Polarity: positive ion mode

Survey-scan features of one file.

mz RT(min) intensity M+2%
211.446 9.16 5.1e0 -
513.089 9.18 2.6e1 -
297.097 9.18 1.8e1 -
629.040 9.18 6.1e0 -
425.162 9.20 3.4e1 -
509.087 9.20 2.4e1 -
195.009 9.20 2.0e1 -
481.107 9.20 1.7e1 -
395.031 9.20 7.1e0 -
589.063 9.22 2.6e1 -
472.282 9.22 2.3e1 -
796.370 9.22 2.0e1 -
931.247 9.22 1.7e1 -
781.231 9.22 1.7e1 -
727.273 9.22 1.6e1 -
957.217 9.22 9.1e0 -
445.117 9.22 7.1e0 -
476.277 9.23 2.9e1 -
356.623 9.23 2.8e1 -
296.093 9.23 2.6e1 -
865.293 9.23 2.4e1 -
517.094 9.23 2.3e1 -
282.118 9.23 2.2e1 -
204.993 9.23 2.2e1 -
174.982 9.23 1.9e1 -
265.122 9.23 1.7e1 -
457.267 9.23 9.6e0 -
960.215 9.23 7.1e0 -
406.234 9.25 3.0e1 -
174.977 9.25 2.2e1 -
514.088 9.25 2.1e1 -
163.087 9.25 1.8e1 -
127.049 9.25 1.8e1 -
724.253 9.25 1.4e1 -
777.212 9.25 1.0e1 -
288.307 9.27 1.8e1 -
241.897 9.27 1.6e1 -
126.973 9.27 9.6e0 -
141.007 9.30 2.9e1 -
159.978 9.30 1.2e1 -
